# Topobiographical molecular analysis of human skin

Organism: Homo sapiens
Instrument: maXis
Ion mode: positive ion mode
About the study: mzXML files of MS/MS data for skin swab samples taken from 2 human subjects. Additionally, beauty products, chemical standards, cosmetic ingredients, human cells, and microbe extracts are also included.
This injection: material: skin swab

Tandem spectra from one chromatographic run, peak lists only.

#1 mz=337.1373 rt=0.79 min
272.1725 100
249.1605 84
226.1564 55
320.1261 49
155.0823 40
110.0616 37
137.0558 37
173.0483 37
127.0410 36
216.0815 36
253.0207 36
305.0635 36
199.0325 34
266.0925 34

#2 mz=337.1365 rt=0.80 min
272.1726 100
226.1534 98
249.1617 86
175.1224 76
167.0617 62
183.0776 57
268.2571 48
155.0825 43
228.0209 43
281.0315 43
285.1698 43
105.0328 41
149.0582 41
168.9766 41

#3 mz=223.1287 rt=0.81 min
120.0807 100
103.0527 13
121.0840 13
102.0426 11
168.0912 10
97.9706 9
112.1512 9
128.0425 9
197.9317 9
175.0946 8
206.0771 8
163.0918 8
221.0493 8
104.0529 8

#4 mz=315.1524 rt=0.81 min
149.0602 100
105.0332 38
150.0618 24
183.1113 11
112.1007 9
229.0880 8
306.1864 8
203.1009 8
224.0987 7
169.0645 7
219.1305 7
134.0949 7
151.0593 7
255.9516 7

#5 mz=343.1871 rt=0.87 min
163.0751 100
105.0340 62
164.0798 16
106.0362 12
341.0665 11
207.1359 8
276.1198 8
340.6913 8
175.1235 8
251.1581 8
341.2648 8
307.1996 8
106.9220 7
159.0769 7

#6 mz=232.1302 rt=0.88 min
188.1188 100
189.1196 13
95.0609 10
173.0483 7
214.1003 6
113.0605 5
163.0748 5
123.0478 4
131.0659 4
153.0216 4
158.0728 4
94.0640 4
169.0940 4
132.0854 4

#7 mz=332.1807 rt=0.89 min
149.0594 100
105.0324 41
150.0622 12
197.1323 4
109.8552 4
145.9959 4
106.0367 3
314.1693 3
123.0831 3
184.0813 3
194.0789 3
229.1090 3
131.0682 3
219.9597 3

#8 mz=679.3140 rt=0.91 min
365.1334 100
337.1039 74
366.1398 30
338.1070 13
226.0674 8
235.0031 7
257.1043 7
163.0731 6
336.1527 6
340.1124 6
440.1326 6
471.9566 6
293.9801 6
398.1129 6

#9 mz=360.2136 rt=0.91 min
163.0751 100
105.0329 20
164.0774 14
233.0767 9
290.1370 7
289.2638 6
315.1684 6
163.0004 5
199.1391 5
199.1783 5
129.1043 5
157.0882 5
199.0465 5
156.8976 5

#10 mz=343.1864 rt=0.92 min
163.0745 100
105.0331 38
164.0790 19
165.0802 11
157.0806 9
277.1716 7
267.1900 6
107.0428 6
112.9887 6
219.8979 6
328.1302 5
341.2025 5
209.0750 5
231.1663 5

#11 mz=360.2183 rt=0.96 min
163.0749 100
105.0335 22
164.0775 17
185.1618 10
165.0784 8
208.1014 6
128.0492 6
157.1044 5
242.1495 5
345.1360 5
99.0837 5
262.0666 5
110.9751 5
317.1731 5

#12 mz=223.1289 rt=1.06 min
166.0847 100
120.0802 80
177.1011 48
197.0149 15
103.0548 14
205.0947 12
207.1414 10
180.0462 10
125.0563 9
206.0771 9
118.9990 9
148.0789 9
153.0018 9
191.0285 9

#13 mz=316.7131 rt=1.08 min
149.0589 100
150.0631 15
105.0338 13
303.1630 5
189.1631 5
231.9980 5
142.0485 5
314.1931 5
308.1653 5
120.0795 4
281.1811 4
151.0645 4
201.1698 4
208.0352 4

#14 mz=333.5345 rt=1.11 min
149.0592 100
105.0334 33
315.1219 15
150.0635 8
106.0347 7
250.0407 6
331.8576 5
295.1928 5
160.9935 5
216.1751 5
269.1403 5
242.0412 4
245.7675 4
270.1361 4

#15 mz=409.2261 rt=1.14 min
188.0694 100
205.0973 99
146.0594 29
118.0649 22
189.0749 16
144.0828 16
206.1009 14
159.0898 14
142.0631 9
170.0606 7
143.0724 7
147.0640 7
132.0799 7
155.0625 6

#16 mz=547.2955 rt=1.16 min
188.0700 100
205.0961 97
146.0606 29
144.0803 16
206.1033 13
337.1053 13
159.0936 10
118.0647 9
132.0775 9
189.0720 8
338.1100 7
148.0647 6
143.0741 6
155.0626 5

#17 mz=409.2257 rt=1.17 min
205.0967 100
188.0690 87
146.0595 51
118.0658 34
206.1047 34
143.0710 27
132.0794 26
170.0595 24
144.0808 15
147.0607 15
189.0738 13
142.0779 10
117.0546 8
130.0656 8

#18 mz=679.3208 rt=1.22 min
365.1378 100
337.1048 91
366.1404 42
338.1071 26
369.1129 24
365.1990 9
227.0613 9
173.0485 8
430.0014 8
334.1328 8
366.1854 8
446.1184 8
333.0978 8
448.0818 8

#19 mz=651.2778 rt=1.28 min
337.1046 100
338.1075 26
339.1122 10
334.2197 6
365.1523 6
489.0938 6
268.0616 6
283.0548 6
337.0062 6
92.0867 5
105.0328 5
346.1452 5
488.0874 5
597.0861 5

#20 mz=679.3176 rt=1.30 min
365.1356 100
337.1050 40
366.1332 29
338.1094 19
369.1256 12
367.1474 9
116.0783 7
261.1393 7
163.0765 6
650.8991 6
219.0436 6
337.7733 6
511.1522 6
355.2679 6

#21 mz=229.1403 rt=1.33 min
183.1124 100
118.0866 38
149.0594 23
116.0712 16
138.0913 13
105.0362 10
185.1214 8
155.1190 7
227.0901 7
115.0544 7
119.0899 7
114.9734 6
153.9552 6
155.0649 6

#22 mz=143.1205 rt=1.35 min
125.0952 100
107.0852 45
118.0473 13
127.0491 12
108.0867 12
126.0995 10
97.1038 8
109.0393 8
91.0289 7
99.0758 7
121.0511 7
97.0707 6
141.0439 6
113.9630 6

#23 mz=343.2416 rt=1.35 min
183.0992 100
163.0750 20
105.0342 14
184.1022 11

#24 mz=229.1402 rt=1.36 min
183.1126 100
118.0858 44
184.1146 25
149.0619 16
155.1186 8
138.0885 7
119.0859 6
227.0961 6
116.0722 5
103.0574 4
127.0073 4
180.0891 4
173.9833 4
205.0408 4

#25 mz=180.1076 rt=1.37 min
143.1075 100
171.0845 86
118.0473 33
155.0397 32
125.0933 27
107.0886 22
159.0793 19
129.0230 18
130.9635 18
137.9978 17
140.0492 17
123.0059 16
158.0628 16
170.0768 16

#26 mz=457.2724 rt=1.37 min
229.1175 100
183.1112 25
230.1197 12
118.0829 8
233.0746 7
141.0038 6
205.0208 6
315.0356 6
154.0243 6
313.0552 6
83.0580 6
455.1796 5
141.1100 5
221.1054 5

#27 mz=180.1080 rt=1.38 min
171.0836 100
143.1060 59
125.0942 27
141.9587 23
159.0850 19
107.0848 16
178.0737 12
158.0753 11
160.0136 11
81.9653 11
173.0744 11
162.0852 10
170.0612 10
155.0723 10

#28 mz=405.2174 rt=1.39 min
245.0692 100
199.0630 27
263.0799 18
217.0744 17
359.1759 16
229.1151 16
246.0737 11
341.1593 11
293.0875 8
188.0846 8
265.0956 8
327.1151 8
110.0762 7
244.0622 7

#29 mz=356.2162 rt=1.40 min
281.0579 100
206.0470 96
211.1037 96
198.0742 93
199.0705 89
195.0107 85
271.0976 85
310.1701 85
312.1855 85
160.0840 81
215.0359 81
298.0810 81
105.0327 78
183.0926 78

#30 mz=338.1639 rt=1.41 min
206.0933 100
257.0959 45
149.0589 35
248.0872 30
150.0662 29
183.0998 27
162.0674 19
180.0910 19
177.0521 16
207.0986 16
333.1627 16
153.0560 15
185.8633 15
105.0388 14

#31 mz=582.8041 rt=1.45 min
267.1593 100
338.1147 68
365.1308 61
267.1167 58
574.5833 49
126.0723 46
223.0869 46
217.0674 44
561.5654 42
110.0741 41
561.0343 41
581.2048 41
244.1149 39
394.1828 39

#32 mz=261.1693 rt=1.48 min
132.1017 100
198.1136 49
245.0916 46
244.1166 32
130.0489 30
171.0802 20
203.0847 19
143.1063 18
159.0946 15
133.1052 15
209.1553 14
131.0878 13
180.1076 12
199.1104 12

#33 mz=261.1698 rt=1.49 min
132.1018 100
244.1169 71
198.1133 37
130.0499 23
133.1038 15
159.0867 12
152.1072 10
245.0904 10
143.1057 8
199.1136 7
142.0489 7
259.1144 7
243.1292 6
246.1259 6

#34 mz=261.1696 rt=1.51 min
132.1019 100
244.1191 58
198.1111 45
133.1043 16
130.0497 16
243.1287 12
143.1093 9
245.1219 8
132.0534 6
225.0909 6
125.0964 5
160.9884 5
102.0908 5
163.1476 5

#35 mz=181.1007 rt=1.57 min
97.9670 100
141.9574 100
165.0895 75
139.9635 63
178.9995 53
148.0888 45
159.9734 42
179.1218 42
100.0360 40
110.0220 40
155.0734 40
125.1165 38
135.0890 38
165.0580 37

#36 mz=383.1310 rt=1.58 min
225.1071 100
223.0932 51
381.1977 42
227.0866 37
307.0951 36
141.0983 34
322.0679 34
343.2033 34
255.0871 33
121.0402 32
179.0979 30
233.1232 30
333.8455 29
120.0796 28

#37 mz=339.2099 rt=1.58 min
181.0830 100
337.1037 94
182.0871 18
183.1013 9
279.0782 6
136.0753 6
178.0749 6
123.0412 6
296.1250 6
105.0361 5
258.2566 5
281.1981 5
313.0682 5
321.1079 5

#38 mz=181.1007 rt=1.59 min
97.9687 100
179.0692 88
155.0699 83
123.0430 81
85.0303 66
169.0516 66
137.0964 61
154.1428 61
113.0584 59
157.0297 56
164.0472 56
150.8600 54
109.0461 51
141.0227 51

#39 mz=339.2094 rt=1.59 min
337.1036 100
181.0827 89
183.0999 11
151.1092 6
136.0753 6
182.0887 6
290.7877 6
163.9843 5
269.0327 5
134.0557 5
207.0616 5
233.0747 5
323.0750 5
105.0336 5

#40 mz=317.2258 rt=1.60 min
149.0591 100
150.0617 26
105.0335 25
141.0913 13
154.9016 10
151.0645 8
177.0902 8
181.0510 8
256.0566 8
143.1059 7
183.0308 7
106.0355 7
143.0393 7
247.1629 7

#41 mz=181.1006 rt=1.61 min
165.0925 100
97.9684 78
141.0534 40
101.0568 39
123.0482 36
95.0504 35
153.0487 35
93.0758 33
98.9709 33
111.0484 32
163.0700 32
179.0693 32
96.9773 31
105.0674 31

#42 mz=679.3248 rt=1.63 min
365.1369 100
337.1040 59
366.1372 27
367.1431 12
338.1133 8
507.2531 8
365.2192 7
181.0750 7
353.9386 7
613.4880 6
164.0938 6
129.0975 6
425.2479 6
506.0134 6

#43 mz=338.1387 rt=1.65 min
181.0827 100
160.9936 44
240.1149 23
197.0124 21
145.0533 20
187.0949 20
221.0582 20
224.0511 20
263.1654 20
292.0606 20
98.9888 19
287.9904 19
317.0634 19
105.0715 18

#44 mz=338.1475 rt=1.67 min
181.0823 100
179.0632 45
208.0956 44
329.0202 44
295.0446 40
319.6637 40
130.0617 39
240.0808 39
321.1387 39
100.0360 37
165.1243 37
183.1011 37
311.1887 36
182.0866 34

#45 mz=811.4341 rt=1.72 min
110.0718 100
241.0814 22
508.2534 20
183.1105 15
706.5260 15
143.0868 14
337.0502 14
240.1184 14
364.9762 14
425.1578 14
300.1486 13
404.1220 13
779.3428 13
148.0815 12

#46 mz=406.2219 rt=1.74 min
301.1303 100
397.1744 97
183.1131 93
388.1697 78
298.1401 76
211.1063 53
388.6765 52
110.0718 42
383.1815 39
397.6739 31
147.0766 28
399.1790 26
398.1762 26
239.1149 25

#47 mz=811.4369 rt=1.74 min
110.0711 100
171.0765 25
239.1145 22
267.1077 22
211.1055 19
298.1350 18
183.1100 16
111.0579 14
221.1008 14
379.2241 14
451.7123 14
249.0936 13
280.1310 13
464.2318 13

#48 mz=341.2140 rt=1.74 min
163.0747 100
105.0322 51
156.0753 37
110.0707 21
164.0815 20
158.0853 13
149.0290 13
270.1752 11
192.9808 10
181.0490 10
198.9875 10
263.1394 10
323.1688 10
262.0536 9

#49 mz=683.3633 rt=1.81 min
366.1336 100
337.1037 55
338.1073 47
110.0716 44
365.1353 44
204.0726 41
211.1112 39
371.1788 34
567.1681 33
617.9879 33
221.0759 32
290.1201 32
681.0844 31
405.0419 30

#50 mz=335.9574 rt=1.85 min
331.6735 100
129.0991 55
245.1165 44
331.9254 40
110.0723 38
150.0576 33
187.0608 26
332.1683 25
323.8438 24
327.1620 24
195.0664 23
219.0848 23
325.1654 23
237.0773 22

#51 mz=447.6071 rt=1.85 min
233.0875 100
129.1010 93
159.1154 91
433.2065 78
253.0966 73
348.1273 73
446.0508 73
251.9213 67
280.1455 67
267.1223 64
110.0790 62
438.1827 62
445.2038 60
235.0879 56

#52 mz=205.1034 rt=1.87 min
188.0690 100
147.0406 70
198.0744 36
173.0484 35
203.1207 35
130.0459 31
168.0680 31
161.0138 30
146.0594 29
105.0296 27
119.0795 27
163.9388 27
132.0923 26
100.9929 25

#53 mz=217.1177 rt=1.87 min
144.0801 100
145.0813 27
155.0581 18
130.0641 13
117.0013 10
143.0705 10
104.0590 9
113.0965 8
119.0144 8
201.1109 8
97.1027 7
103.0554 7
190.1108 7
215.1415 7

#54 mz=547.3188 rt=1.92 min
337.1024 100
545.2686 55
538.4906 51
156.0738 50
110.0699 42
129.1008 39
249.1453 37
233.0766 31
249.0668 31
365.1421 31
231.1255 29
371.1593 29
307.0425 28
320.1009 28

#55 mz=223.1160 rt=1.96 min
107.0866 100
221.0782 95
207.0959 84
205.0841 79
213.0798 76
150.0673 74
130.0459 71
189.0813 71
153.0437 68
163.0689 68
95.0873 66
193.1190 66
105.0307 63
121.1036 63

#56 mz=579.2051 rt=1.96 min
289.0692 100
127.0372 82
409.0898 73
427.0993 71
247.0612 69
291.0836 61
301.0694 38
135.0442 34
257.0414 30
267.1176 28
410.0952 28
191.0336 28
139.0393 27
287.0538 27

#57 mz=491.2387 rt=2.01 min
291.0859 100
139.0399 53
292.0890 19
123.0430 13
207.0642 11
161.0605 10
147.0436 8
360.1416 8
205.0893 7
165.0539 7
337.1035 7
137.0225 6
487.5519 6
231.1010 6

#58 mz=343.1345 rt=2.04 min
163.0760 100
181.0498 95
105.0330 84
325.0918 24
199.0607 14
182.0560 11
109.0280 11
164.0767 10
151.0830 10
165.0529 10
179.1591 10
156.0768 9
327.0867 9
341.1456 9

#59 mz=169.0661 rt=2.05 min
141.0546 100
109.0288 18
126.0307 17
111.0071 13
125.0590 12
142.0574 9
154.0269 4
139.0399 3
151.0388 3

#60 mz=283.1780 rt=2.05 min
281.1432 100
123.0552 51
223.0967 47
212.0669 46
181.0188 39
213.1367 37
137.1303 34
229.0259 34
241.0369 34
265.1443 34
149.0630 33
224.0778 33
238.1040 33
109.1478 31

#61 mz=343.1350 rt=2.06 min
163.0746 100
105.0331 42
181.0494 34
193.0496 30
164.0764 24
106.0391 21
310.1654 16
327.0775 13
197.1224 12
324.2016 10
193.0842 10
257.1808 10
101.9984 9
182.0538 9

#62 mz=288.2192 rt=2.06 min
271.1648 100
225.1584 30
272.1685 16
228.1684 14
165.0538 12
227.1762 12
253.1543 11
167.0719 10
212.1103 10
254.1465 10
226.1653 9
138.1006 9
116.0869 8
103.0513 8

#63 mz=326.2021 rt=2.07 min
280.1642 100
285.2772 34
282.1823 30
281.1650 28
307.1820 25
233.1868 19
177.0706 19
95.0620 13
149.0532 13
196.0562 13
178.0270 13
130.0821 12
231.1358 12
253.1503 12

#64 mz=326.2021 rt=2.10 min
280.1645 100
168.0898 75
251.0951 44
285.2816 37
311.1290 31
173.0875 25
115.0565 25
207.1215 25
294.0993 25
119.0555 24
223.0876 24
111.0525 23
161.0616 23
191.0710 23

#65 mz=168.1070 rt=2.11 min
149.1172 100
117.0902 26
150.1220 19
131.1076 14
141.0903 10
151.1188 9
129.0184 8
123.1139 8
125.9883 8
115.0608 7
94.0392 6
110.9799 6
119.0924 6
140.9494 6

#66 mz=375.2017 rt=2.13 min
156.0769 100
110.0716 22
120.0808 20
373.1619 18
157.0803 14
172.1013 14
158.0802 12
171.0975 12
357.1559 11
179.1136 11
151.1041 11
356.2116 11
225.0788 10
176.0797 10

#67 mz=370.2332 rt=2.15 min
171.0988 100
324.1852 31
95.0639 29
110.0711 28
106.0684 26
188.0437 26
339.0679 26
347.1668 26
356.1038 26
165.0655 25
138.0632 24
220.0333 24
132.0885 23
235.1249 23

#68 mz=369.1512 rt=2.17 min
366.1345 100
171.0955 76
256.8588 65
135.9824 55
206.0812 53
248.1514 53
367.2065 53
181.0528 51
367.1484 51
177.1208 49
223.0893 49
317.1339 49
185.0813 47
203.1262 47

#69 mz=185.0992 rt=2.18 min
153.0548 100
154.0618 31
125.0600 23
170.0573 12
110.0355 11
155.0672 6
141.0921 6
171.0575 5
139.0391 4
141.9561 4
95.0122 3
111.0422 3
140.0475 3
126.0607 3

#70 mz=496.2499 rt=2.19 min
185.0805 100
153.0561 17
186.0834 15
347.1342 14
154.0597 11
170.0582 10
125.0612 10
317.1238 10
299.1156 9
163.0585 5
209.0833 5
337.1020 5
283.1494 5
494.2193 5

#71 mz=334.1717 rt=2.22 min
188.0698 100
167.0702 68
137.0593 53
149.0589 44
205.0958 28
159.0912 13
189.0724 11
123.0425 10
206.0997 9
118.0650 9
317.1095 9
146.0602 8
168.0721 8
105.0327 7

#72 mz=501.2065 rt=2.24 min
498.1478 100
185.0800 34
153.0517 26
453.1338 24
170.0533 17
499.1531 17
109.0252 16
406.1060 16
283.0495 16
227.0920 15
186.0837 14
314.1630 13
499.6530 13
209.0793 12

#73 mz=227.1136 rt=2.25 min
167.0702 100
209.0802 89
178.0609 40
163.0409 28
181.0862 28
135.0431 27
166.0634 22
149.0607 21
183.0923 20
168.0729 19
195.0644 19
115.0523 16
139.0757 14
141.0519 14

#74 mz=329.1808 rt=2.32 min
149.0590 100
136.0747 35
105.0332 31
166.0837 20
327.1713 18
213.0745 16
179.1349 9
111.0749 9
137.0963 9
311.0762 9
137.0774 9
201.1219 9
237.9811 9
284.1327 9

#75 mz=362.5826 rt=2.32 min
163.0756 100
105.0342 50
164.0779 40
344.1588 37
360.2136 35
343.1588 29
342.2076 23
249.1593 20
102.0525 18
171.1050 17
119.0858 16
283.0245 16
129.1097 15
152.1079 15

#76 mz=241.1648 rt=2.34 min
197.1277 100
132.1013 56
239.1264 19
163.0738 16
129.0650 11
239.0896 9
163.1109 8
184.0692 8
223.1147 8
123.0830 8
207.1375 8
167.0795 7
225.1229 7
181.0481 7

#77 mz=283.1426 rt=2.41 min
281.1349 100
265.1423 41
281.0971 25
125.0974 20
249.1488 19
207.1344 17
223.1054 16
243.2256 16
266.1365 16
136.0937 13
247.2479 13
110.0720 12
95.0562 12
190.0667 12

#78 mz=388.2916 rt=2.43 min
371.2277 100
133.0854 38
177.1119 28
372.2297 21
327.2026 14
207.1357 8
283.1781 7
134.0910 5
265.1616 5
178.1173 4
386.2248 4
181.0553 4
225.1498 4
131.0697 4

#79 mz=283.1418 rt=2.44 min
281.1330 100
281.0982 43
167.0635 27
264.1581 26
171.1779 22
110.1075 21
171.1285 21
220.1248 21
109.0626 21
121.0642 21
146.0728 21
159.0818 21
201.0064 21
125.0630 20

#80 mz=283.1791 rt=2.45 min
281.1343 100
281.0937 39
266.1434 37
265.1424 36
149.0957 35
167.0699 32
267.0434 28
263.2457 22
229.0667 22
211.0931 21
121.0685 20
205.0833 20
163.1094 18
183.0995 18

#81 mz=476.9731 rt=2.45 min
143.1176 100
171.1136 82
134.0445 46
129.1033 33
245.0776 33
470.9219 29
130.1070 28
420.2559 28
281.1996 28
307.1958 27
386.2372 25
417.2409 25
279.1809 23
299.1639 23

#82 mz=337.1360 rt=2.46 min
139.0509 100
321.1422 57
250.0814 55
335.1634 55
93.0393 53
138.1005 51
251.0886 49
154.1007 47
119.0880 45
152.9649 45
169.0539 45
203.1516 45
241.0213 45
246.0978 45

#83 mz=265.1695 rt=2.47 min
193.0847 100
247.1325 62
187.1107 41
111.0440 38
229.1225 36
175.0751 36
147.0806 29
249.1125 26
129.0696 24
141.0676 23
133.0666 21
197.0634 21
131.0856 20
159.0809 20

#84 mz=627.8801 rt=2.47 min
365.1353 100
283.1504 78
285.1594 73
390.2223 68
383.2218 58
480.2121 53
309.1353 51
298.1538 49
253.0938 48
337.1073 46
385.2204 46
244.1231 44
284.1544 44
311.1481 44

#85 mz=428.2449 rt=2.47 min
265.1426 100
184.0735 47
266.1459 21
193.0894 19
147.0805 15
105.0694 15
115.0520 14
124.9989 12
267.1490 11
131.0919 10
229.1209 10
235.1349 9
155.0995 8
339.1338 8

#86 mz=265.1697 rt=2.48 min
193.0864 100
175.0797 95
189.0888 80
115.0539 73
249.1110 67
128.0552 63
247.1343 61
187.1129 56
111.0425 50
229.1275 50
145.0987 47
227.0735 47
191.1065 46
194.0851 46

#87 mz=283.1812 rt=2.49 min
281.1367 100
265.1413 48
117.0658 23
251.0830 18
139.1071 15
145.0532 13
171.0687 13
221.1171 13
268.0793 12
184.0705 11
118.8625 10
187.8583 10
260.0842 10
109.0647 10

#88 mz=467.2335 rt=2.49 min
291.0909 100
281.1342 76
283.1495 74
129.1088 64
140.0444 62
210.1053 58
372.2174 54
426.1790 54
202.8656 50
280.1420 50
330.1391 50
449.9814 50
141.0580 48
381.0111 48

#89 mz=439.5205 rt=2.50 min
434.9768 100
430.7175 51
435.2251 47
129.1040 36
435.4794 31
430.9808 30
430.4762 26
110.0715 23
431.2375 22
263.1636 20
221.0764 18
254.0826 18
106.0511 17
203.0628 17

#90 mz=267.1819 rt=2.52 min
265.1402 100
209.1178 86
265.1137 42
167.0411 35
249.1088 33
210.1170 31
138.9877 27
233.1141 27
125.0231 26
195.1414 26
187.0690 25
125.0587 24
141.0864 24
166.0557 24

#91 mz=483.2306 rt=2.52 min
483.2338 100
369.6786 79
379.6541 77
468.2793 77
229.1120 74
250.0781 74
480.1824 74
251.0983 72
309.1403 72
271.0925 69
401.2134 69
203.0601 67
209.0490 67
340.1527 67
